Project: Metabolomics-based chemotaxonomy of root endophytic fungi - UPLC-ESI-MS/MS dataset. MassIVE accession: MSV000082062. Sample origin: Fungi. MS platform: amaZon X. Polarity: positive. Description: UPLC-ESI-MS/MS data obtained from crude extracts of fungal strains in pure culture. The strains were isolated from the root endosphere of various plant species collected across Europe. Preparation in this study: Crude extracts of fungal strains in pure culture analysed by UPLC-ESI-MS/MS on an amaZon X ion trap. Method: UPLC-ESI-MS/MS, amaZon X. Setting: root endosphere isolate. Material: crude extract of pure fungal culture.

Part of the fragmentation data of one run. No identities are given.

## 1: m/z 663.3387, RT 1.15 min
mass/charge	Relative %
318.3658	7
384.4284	5
495.2462	33
496.1428	12
496.3825	10
503.5223	4
523.9740	4
545.9281	3
551.2700	81
552.2462	44
577.3967	3
583.0112	7
589.0098	4
601.7324	5
604.1180	4
605.8427	5
606.3622	4
607.3215	100
608.2823	35
608.5558	9
615.7045	5
617.9476	4
626.0217	3
626.3260	4
626.9784	5
628.0610	4
630.1781	5
630.8665	4
631.9905	4
634.3282	5
641.7094	4
643.8877	4
645.5721	5
645.7802	3
646.5882	4
661.2405	3

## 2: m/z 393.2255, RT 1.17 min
mass/charge	Relative %
113.0687	9
122.9598	7
148.9565	22
167.0272	12
195.0491	8
199.0831	18
211.1018	15
212.9744	13
227.0291	17
235.1415	12
249.1043	7
250.1834	8
255.2102	7
258.9854	20
260.8762	7
261.0899	8
265.0767	14
265.9963	13
267.0798	16
268.1361	100
269.1140	48
269.2693	10
270.1149	10
279.0676	31
280.0576	9
335.2588	51
347.9944	9
349.2719	13
352.1881	12
369.9424	8
372.2428	7
375.3086	31
376.1801	17
376.9593	10
377.2814	11
378.3028	8

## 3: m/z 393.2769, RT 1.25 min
mass/charge	Relative %
134.0685	6
169.1071	7
170.0125	7
171.0174	11
199.0653	10
211.0648	6
226.1156	9
227.1328	8
238.2405	7
239.2161	10
239.9907	6
251.2346	6
254.0389	7
255.2405	6
258.9567	6
259.8676	6
260.1187	11
261.2196	6
267.2134	33
268.1143	100
268.2764	12
269.0997	46
279.1640	6
291.1953	15
307.0844	6
325.0640	9
334.0031	6
334.9949	15
335.2282	12
357.1682	8
366.9595	6
371.8603	8
373.8958	12
374.0681	10
375.1814	8
377.2029	17

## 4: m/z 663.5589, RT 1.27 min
mass/charge	Relative %
338.1156	3
436.9006	3
484.3970	3
495.1497	21
496.2428	22
497.2376	4
534.4288	3
551.2307	72
551.3746	13
551.5381	7
552.1661	37
552.3993	9
553.0988	5
553.3414	5
585.7118	7
591.3973	5
593.2406	4
595.8000	4
604.3982	4
607.2665	100
607.5430	5
608.2527	24
608.4358	3
608.6196	3
615.7000	7
616.1007	3
618.0505	6
618.7744	3
620.2395	7
626.0826	5
643.8884	3
647.0092	3
647.6969	3
648.9592	3
654.3981	3
658.3039	3

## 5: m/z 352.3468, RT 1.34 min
mass/charge	Relative %
120.0844	2
214.9509	3
239.2092	2
240.0218	2
255.9281	2
260.0522	5
265.0682	2
273.0079	4
273.9950	15
275.0256	9
276.9414	9
277.9543	4
281.1155	3
285.0216	4
288.0258	10
288.9568	3
290.0874	4
299.0043	8
300.0130	3
303.9503	3
306.0582	3
306.9749	4
316.0340	100
316.9992	29
321.0743	6
322.9602	2
323.3321	3
325.0757	3
332.0711	7
333.0571	6
333.3250	4
334.0698	87
335.0376	16
335.2136	7
335.9520	3
339.0539	2

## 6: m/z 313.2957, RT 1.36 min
mass/charge	Relative %
102.0843	32
103.1031	36
109.0984	72
123.1136	63
139.0706	31
143.0841	25
167.0797	23
173.1499	29
185.1652	60
197.2094	44
199.9594	27
200.1512	45
215.1751	59
233.0906	24
237.1827	31
239.2421	50
242.9992	32
252.8770	24
253.9716	30
256.9646	32
257.1686	38
257.8156	33
259.1162	46
271.1256	52
272.3045	23
273.0618	36
277.1221	100
284.0952	41
285.0615	33
293.1566	37
294.1400	38
295.1587	95
296.2972	41
297.2317	55
304.2094	26
309.0222	40

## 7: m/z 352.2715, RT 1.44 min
mass/charge	Relative %
165.0084	19
179.1465	4
187.0528	4
193.0843	4
211.0842	4
214.9655	24
226.0140	4
240.0218	8
248.1157	7
255.0913	5
266.9280	4
274.0430	16
275.0956	9
276.9652	9
278.9553	12
284.9865	15
287.9971	19
293.0489	6
299.0334	5
304.0880	6
316.0446	98
317.0338	32
317.9281	6
324.0125	5
325.0500	7
327.8265	6
330.2397	4
331.1467	6
332.1260	8
332.9698	17
333.1990	13
334.0754	100
334.3317	4
335.0807	48
336.1156	5
350.7494	8

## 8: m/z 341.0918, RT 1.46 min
mass/charge	Relative %
114.1461	24
124.8305	18
124.9938	31
139.1754	19
149.0221	30
159.1470	16
168.1478	18
173.0833	33
213.1135	24
215.1154	27
217.1005	24
218.1466	16
226.0219	23
247.1658	28
251.0529	28
255.0393	38
263.1152	15
265.1674	48
277.0231	24
279.1336	27
285.2996	32
286.2231	22
294.0984	30
294.8341	16
296.0149	17
296.7111	25
300.0388	16
302.7758	20
305.2403	26
311.1958	33
312.0325	22
320.9955	66
321.2296	62
322.1697	100
323.2644	43
324.1710	33

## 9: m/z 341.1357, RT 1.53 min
mass/charge	Relative %
133.0956	16
138.8970	13
149.1662	15
175.0843	24
181.0845	12
185.1469	14
191.1453	23
201.1456	26
221.0161	18
224.1469	35
229.2036	11
241.1782	37
243.0751	19
245.1699	14
248.2090	30
250.9922	18
253.1155	12
259.0843	14
262.1157	26
265.1492	100
276.9461	20
277.2679	17
279.1256	27
294.0216	13
299.0233	15
299.6803	14
300.1436	15
304.2890	17
305.1508	22
310.0713	16
314.1986	30
320.9906	48
321.2497	11
321.9493	42
322.3184	43
323.0648	37

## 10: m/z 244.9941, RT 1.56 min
mass/charge	Relative %
102.0217	7
103.0845	9
105.0530	20
119.0693	37
120.0770	83
125.0215	6
136.1158	6
141.1149	10
145.0842	10
148.8653	5
149.1749	13
154.1780	14
157.9905	5
167.0835	9
172.0836	5
172.9466	8
183.1403	25
183.8349	11
185.0849	7
186.1404	64
187.0984	23
191.0527	5
199.0213	7
200.1804	16
201.1656	80
208.9500	11
209.1399	13
217.0718	97
221.8575	5
223.9905	7
225.1155	100
227.0900	54
227.9595	27
232.0845	7
237.0842	10
242.8970	5

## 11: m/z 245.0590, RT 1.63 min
mass/charge	Relative %
113.9591	4
120.0830	100
131.1167	15
136.0515	4
143.9961	9
157.9515	7
160.9534	9
172.0840	32
174.9033	13
175.0697	13
176.8945	5
185.0128	11
186.1970	52
189.0219	23
197.2094	17
200.1754	57
201.0594	48
201.2058	23
203.8657	26
207.1157	15
209.0244	11
209.2058	9
212.0219	19
213.1127	5
215.0109	51
215.1849	10
216.0844	13
217.0458	34
223.1159	32
225.0324	17
226.9991	16
227.2838	6
227.9281	17

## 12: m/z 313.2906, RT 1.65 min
mass/charge	Relative %
109.0902	22
123.1068	17
125.1510	34
153.1782	22
160.8969	27
172.1491	19
187.1187	38
191.0818	34
192.0539	24
195.0215	19
199.9691	44
219.0209	28
219.8965	26
238.0530	27
240.3030	19
248.0842	17
249.0220	36
251.8971	17
252.9280	30
255.0426	18
256.1467	29
256.7407	17
257.1423	26
266.9280	31
268.2350	22
271.0435	43
271.8656	22
277.1369	69
279.0853	35
284.1177	36
285.7130	23
294.1006	26
295.0413	100
296.1356	28
299.8970	33
302.8659	32

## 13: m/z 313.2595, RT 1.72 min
mass/charge	Relative %
101.0211	44
110.9900	18
123.0838	23
135.0284	33
189.0844	38
198.0844	43
208.0531	70
212.0341	23
215.1468	25
224.8963	27
227.0576	86
229.0264	40
237.1906	58
239.0992	100
241.1429	58
250.9929	73
253.1160	25
253.9564	21
255.9847	55
256.8338	23
258.1782	35
261.1784	24
265.1157	19
268.8345	31
269.9907	40
271.8658	50
279.2161	28
280.9279	24
283.9935	46
284.2774	40
286.3481	20
294.1649	81
294.9616	94
295.2414	40
296.1786	21
297.1290	88

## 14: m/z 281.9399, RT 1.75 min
mass/charge	Relative %
121.1555	8
123.1239	15
124.9640	10
133.0501	8
135.0464	14
137.0543	9
142.9627	11
147.1433	20
148.1454	9
156.0530	13
157.0842	12
161.2110	8
163.0670	19
169.0271	10
179.0010	11
180.0642	9
185.0846	8
185.9906	11
192.0529	8
193.0848	9
197.8344	7
202.0467	15
205.0526	14
208.1443	15
211.1472	10
216.8315	10
217.8030	10
221.0992	9
236.0844	8
245.2181	13
247.2567	43
253.0225	8
263.1447	41
264.0135	9
264.1821	8
265.2236	100

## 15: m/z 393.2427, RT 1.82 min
mass/charge	Relative %
149.0301	14
167.0598	6
171.1276	10
180.8997	12
183.0623	9
196.1741	8
196.9857	5
198.0847	5
199.0628	9
211.1068	12
214.0688	8
225.1720	8
241.0966	8
251.0244	8
260.3120	8
263.2389	6
265.1671	6
267.2016	14
268.1322	100
269.1235	18
284.3468	6
323.2586	9
329.0216	6
335.0434	14
336.0058	6
337.0531	5
352.0896	11
354.7745	6
364.0531	5
366.0315	6
370.7970	6
371.1460	6
375.2332	8
376.2330	5
377.2399	15
379.0095	6

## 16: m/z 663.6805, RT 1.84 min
mass/charge	Relative %
333.9757	9
387.8968	4
477.8344	4
487.9350	4
495.2310	27
496.1553	16
496.5476	4
497.1941	6
535.5238	7
551.2910	74
551.4796	8
552.2743	38
553.2775	5
569.2094	6
583.8913	6
600.8029	5
601.0555	4
601.7633	5
602.4907	6
603.1982	7
603.9894	4
604.7629	5
607.3203	100
608.2991	32
616.0790	5
617.7670	5
618.0266	6
618.9438	4
627.0305	8
631.8035	5
636.8994	6
637.2733	4
641.7958	9
643.7720	4
645.9939	7
647.2280	4

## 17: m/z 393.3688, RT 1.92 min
mass/charge	Relative %
142.9575	8
148.9880	7
149.9973	7
172.9831	6
197.9961	6
199.0965	7
209.1759	5
225.0670	6
227.1347	5
251.1727	11
265.0924	6
267.1360	9
267.3076	6
268.1375	100
269.0969	39
278.8038	6
281.2719	6
311.2416	8
314.1739	6
323.1611	6
329.0364	5
345.9336	9
347.9006	7
348.9905	5
349.8347	5
352.0603	6
355.8908	10
358.8657	6
363.0061	8
374.0267	6
374.4459	5
375.2674	9
376.2073	25
376.4330	7
377.0639	6
378.2357	5

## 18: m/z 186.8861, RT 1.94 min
mass/charge	Relative %
125.0171	6
139.9954	14
143.9007	100
156.9906	19
161.9283	79
167.0013	38
168.0526	12
173.8965	32

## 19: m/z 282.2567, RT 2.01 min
mass/charge	Relative %
111.1151	14
121.0015	15
133.0159	21
135.0857	13
151.0867	13
163.1957	16
167.1080	16
176.9921	16
177.1437	14
179.0585	10
180.0868	13
183.0599	10
184.0218	7
187.1136	9
189.1157	7
191.1025	13
195.2344	8
197.9975	10
198.1455	7
202.0468	7
203.0857	10
204.9826	8
208.9896	7
211.0530	9
218.9544	7
236.8213	20
241.0534	8
245.1245	29
246.8870	12
247.2297	100
248.1701	10
262.0939	14
263.1659	32
264.2433	14
265.1833	90
270.8967	9

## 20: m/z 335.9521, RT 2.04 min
mass/charge	Relative %
143.9905	38
159.0845	41
197.9558	40
206.1784	36
221.1780	42
221.9709	68
222.9288	37
224.0495	100
225.0939	58
234.1156	50
235.9592	46
236.8832	44
238.0163	37
239.0216	56
250.0654	63
251.0008	59
252.0558	81
261.9136	74
270.0233	80
277.2355	42
277.9936	44
283.3340	65
291.9240	69
292.9600	45
298.9280	69
305.1089	62
306.0412	47
307.9906	48
313.7554	65
316.1703	92
316.3468	37
317.0811	88
318.9459	73
319.3694	92
330.0783	88
332.2907	41

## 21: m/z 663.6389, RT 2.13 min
mass/charge	Relative %
290.1486	4
333.2571	7
336.0914	6
436.2100	6
453.2101	6
495.2642	41
496.1888	9
549.1611	5
549.8967	4
551.2923	100
552.2423	21
552.5261	6
553.3209	9
553.9294	7
556.6573	4
581.0845	4
590.2722	7
592.5239	4
599.5554	7
603.0240	4
605.8813	11
607.2261	99
607.5002	9
608.2700	23
612.1495	5
615.0404	6
615.5501	5
616.8898	8
617.3189	5
623.6161	5
626.1473	5
627.0842	6
629.0675	4
637.8967	5
648.2095	4
653.2260	6

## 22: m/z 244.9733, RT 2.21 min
mass/charge	Relative %
120.0511	100
124.8982	9
131.0472	29
135.0843	12
136.0219	14
137.1468	7
142.9897	9
151.0219	16
154.0842	25
172.1471	11
173.1086	15
185.0532	13
186.2287	83
187.1781	11
189.0215	3
195.0841	8
197.0241	14
199.0080	7
200.0202	31
200.1855	18
200.9329	5
201.0890	4
203.0821	5
203.8645	3
208.9353	18
209.1093	14
212.0523	10
215.1419	69
215.9855	13
217.1265	78
219.8979	10
221.9900	13
225.1917	48
227.0735	11
229.0531	9
234.9587	6

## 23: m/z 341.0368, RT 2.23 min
mass/charge	Relative %
104.9906	28
135.0318	27
141.0219	19
149.1524	29
163.1160	33
173.0703	28
217.1294	55
228.1815	25
230.8035	20
231.2370	56
239.0217	20
255.0870	21
259.0243	25
265.1987	26
267.0984	20
279.1703	45
283.2235	27
289.8344	19
295.0306	26
295.2704	18
298.3032	25
306.0643	19
310.9982	50
311.6781	24
314.2339	19
315.7129	17
317.0079	18
319.7405	19
321.1900	38
321.7538	20
322.0892	100
323.2271	40
324.3291	21
324.7410	22
325.2417	45
339.1452	36

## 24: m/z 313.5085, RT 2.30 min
mass/charge	Relative %
102.9960	77
107.1469	40
109.0936	25
123.0690	52
137.1095	94
161.2093	65
172.2093	68
175.9906	28
187.1158	28
188.9907	31
201.0217	53
211.0531	65
216.2093	35
221.9282	70
225.9290	45
231.1508	29
233.9276	36
235.1781	30
235.8968	49
240.0537	48
245.2093	58
251.8975	41
253.1058	90
253.9319	25
256.0170	100
257.2404	35
264.0222	29
266.9634	33
280.1880	39
282.1474	60
285.9590	30
293.8658	40
295.0923	43
295.3340	89
296.3140	54

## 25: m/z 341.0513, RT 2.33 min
mass/charge	Relative %
145.1152	11
149.1148	13
185.0447	12
190.9514	7
203.2058	7
211.0714	17
217.1556	11
222.1156	16
227.1174	8
227.8347	7
236.1029	21
239.9831	14
240.9612	11
242.9356	34
247.1651	26
255.9320	11
265.1884	31
269.8971	17
275.0532	8
277.0536	13
281.9992	12
282.2460	28
283.3245	28
284.1782	10
285.1990	7
293.9565	17
301.8030	8
303.1042	9
305.9508	9
311.1084	7
313.9593	9
321.1699	16
322.1218	100
322.9726	17
324.2027	18

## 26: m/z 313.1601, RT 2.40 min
mass/charge	Relative %
109.1361	60
126.1157	19
151.1355	29
161.1468	51
171.1158	19
173.2094	23
183.1056	25
189.1751	22
191.1154	60
201.1466	25
213.0097	47
215.1779	41
216.9594	38
233.2070	34
237.0474	100
239.1154	20
240.1468	32
240.9905	28
251.8999	58
253.2090	33
253.9832	19
256.0219	47
257.1655	74
270.3346	30
275.1778	19
279.1804	35
283.0844	45
284.8652	31
288.8030	27
293.2593	91
295.2612	64
296.2095	58
297.1307	45
299.8967	34
310.6782	25

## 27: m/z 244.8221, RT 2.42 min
mass/charge	Relative %
120.1059	100
121.1461	6
131.1153	7
134.9901	8
149.1404	9
172.1156	12
172.9624	20
173.0938	6
175.0217	9
178.9595	13
183.0480	16
185.1555	37
186.0865	8
187.0527	8
189.1417	5
197.0217	8
199.8967	7
201.0336	13
201.8965	13
203.8663	6
209.0349	11
214.9903	18
215.2032	25
215.9701	19
216.1491	7
217.1068	28
221.2717	5
224.8971	4
225.1244	4
225.9769	11
226.2517	5
227.0545	21
230.7717	5
241.8652	6
243.0216	5

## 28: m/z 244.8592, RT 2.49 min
mass/charge	Relative %
120.0677	68
131.0802	2
137.0839	25
147.0312	44
149.0406	13
159.1468	32
160.9266	3
163.2086	11
173.0845	38
175.1470	17
180.1469	22
181.0216	13
185.1046	2
186.0343	52
187.1662	90
188.8983	54
197.0531	22
199.1367	100
199.9904	17
201.1611	57
202.8594	3
203.8308	24
209.0218	19
215.1109	78
216.1154	15
217.0421	92
221.8969	22
222.9630	8
225.0606	99
225.9285	7
227.0337	18
228.1472	30
228.9580	7

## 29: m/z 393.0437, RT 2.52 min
mass/charge	Relative %
149.0496	49
166.9846	18
199.0327	14
211.1318	10
237.1468	12
249.0519	26
251.0129	17
251.2211	14
252.0839	12
255.1467	10
259.8409	11
260.7765	13
265.1919	13
267.1462	38
268.0489	100
269.2035	57
270.0221	14
271.2717	13
278.7322	21
279.1180	37
279.8791	13
283.1642	12
328.9591	14
335.0924	21
352.8629	10
355.0844	10
357.3224	15
361.2581	17
371.9798	17
373.9278	12
374.2478	31
374.9232	16
376.2621	28
377.1835	19
379.1566	20
389.1170	12

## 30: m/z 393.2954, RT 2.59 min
mass/charge	Relative %
121.1340	9
149.1140	7
149.9393	7
171.0380	8
199.0863	8
209.2365	7
211.0912	6
241.1127	5
249.1025	13
251.1679	17
254.1155	4
265.0945	6
266.0933	5
267.1225	13
268.1059	100
269.1952	36
279.0976	5
279.7462	5
283.1467	5
292.1757	11
329.7405	6
331.9836	9
332.9928	6
333.1791	6
334.9364	6
345.7720	9
346.1188	6
346.9283	6
349.2131	6
352.1392	5
367.2456	8
370.2719	8
371.9354	6
375.1940	21
376.3069	28
377.2459	7

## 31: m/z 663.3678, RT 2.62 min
mass/charge	Relative %
334.1082	11
468.7093	5
480.9194	6
484.0236	4
495.2609	58
496.2372	19
539.7796	14
551.2454	81
551.5522	9
552.2161	30
574.0223	4
583.2092	6
585.9701	8
589.1085	8
590.8969	4
599.9597	7
600.5562	7
603.4926	4
607.2823	100
608.3053	20
609.5416	6
613.6469	6
615.9233	4
617.1419	6
617.6681	4
618.9745	8
619.3973	7
622.0234	7
626.1729	8
627.8660	6
635.9222	6
638.4597	4
640.8387	5
643.9758	5
648.3290	5
661.0843	5

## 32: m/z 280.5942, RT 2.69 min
mass/charge	Relative %
109.1140	22
121.1252	34
135.0533	14
137.1172	55
139.1153	27
147.0003	23
165.1320	49
166.9943	40
176.9632	21
179.1156	23
180.1333	43
181.0217	30
181.9582	18
182.8967	21
189.0729	23
193.1157	29
194.9658	21
199.0869	27
201.9594	37
205.9595	15
210.0775	24
218.0843	26
219.9856	16
220.9545	23
230.9594	19
233.0562	18
233.9800	19
235.1615	33
236.9906	24
243.1617	20
245.1237	42
245.2765	25
252.8798	21
261.1013	23
262.0841	21
263.2055	100

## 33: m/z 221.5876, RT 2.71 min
mass/charge	Relative %
110.9779	58
121.9904	32
126.9900	7
151.1029	48
176.1305	44
177.1783	13
177.9907	16
187.9559	4
191.9904	20
192.8136	4
193.0225	22
202.1156	13
202.9742	100
203.1588	6

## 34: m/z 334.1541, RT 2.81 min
mass/charge	Relative %
156.0064	11
159.0532	11
159.9702	10
180.0125	11
188.1458	21
191.9952	9
213.0983	12
219.9594	15
237.9765	12
241.8976	18
245.0528	9
253.0220	10
255.2094	12
258.0610	12
259.8998	12
276.0219	20
277.9252	19
286.0524	11
288.0081	11
290.9348	11
292.0478	32
292.9281	10
296.0697	36
297.0528	11
300.3081	11
306.9059	21
311.9207	16
313.8045	14
314.2236	100
315.0902	15
315.9285	26
316.9251	17
317.1483	36
318.8969	14
320.8970	15
326.6777	9

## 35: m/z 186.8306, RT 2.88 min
mass/charge	Relative %
115.9906	23
127.1678	3
140.9570	16
143.8362	55
146.0220	31
155.0227	100
155.9888	11
162.0797	4
167.1782	76
168.9614	38

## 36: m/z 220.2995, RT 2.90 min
mass/charge	Relative %
150.8656	49
161.0723	47
174.0221	69
185.1773	15
189.9539	92
199.8657	56
200.9433	36
201.1502	74
201.9121	39
202.2165	100
203.1482	96
204.9586	41

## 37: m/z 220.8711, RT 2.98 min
mass/charge	Relative %
111.1165	44
120.1158	42
161.0610	45
168.0511	21
171.9593	68
172.9590	45
174.9276	29
177.0516	9
185.1744	9
191.1499	13
192.7724	45
193.0068	17
198.8969	31
200.9348	100
201.1964	23
201.8727	64
202.0015	20
202.2586	9
204.9905	35

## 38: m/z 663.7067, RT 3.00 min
mass/charge	Relative %
444.9931	5
461.3029	5
472.1789	15
495.1551	17
495.3165	9
496.2304	9
551.2675	90
551.5682	11
552.3304	52
552.9702	6
553.3348	6
554.8494	7
569.8971	7
588.1155	6
598.8654	8
600.1507	7
600.8176	9
607.2856	100
607.4993	13
608.2424	27
608.4099	11
609.2816	11
616.6163	6
616.8517	6
617.1864	6
617.9297	6
618.3146	6
618.7560	12
625.9805	8
628.1155	9
629.2444	7
634.5080	7
637.8020	8
638.6780	17
644.2870	5
646.2644	15

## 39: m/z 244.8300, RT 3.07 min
mass/charge	Relative %
120.0255	92
146.9862	6
149.1139	4
152.9597	6
157.0841	13
159.0478	6
161.0676	38
172.9592	19
175.8658	7
181.0516	5
183.2091	19
185.1051	21
186.1453	100
187.1088	39
187.9425	3
198.0999	39
200.1782	11
201.1775	7
203.1342	9
204.8034	17
209.0544	29
209.1731	9
212.0214	16
213.0220	15
215.0939	56
216.1780	27
216.8673	5
217.1796	80
221.0532	14
221.8999	33
224.1782	13
224.9839	25
225.1201	8
225.9846	18
226.9048	36
227.0657	19

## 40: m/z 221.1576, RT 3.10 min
mass/charge	Relative %
111.1255	54
119.0198	9
122.1137	9
146.9906	33
148.0867	19
149.1111	6
152.9588	49
161.1200	23
163.1151	13
173.2089	45
176.0208	12
181.0824	30
183.8966	18
185.1145	13
190.8660	42
200.9613	100
201.1441	69
201.9581	12
203.0423	46
206.9281	73
217.0795	6
218.9282	42
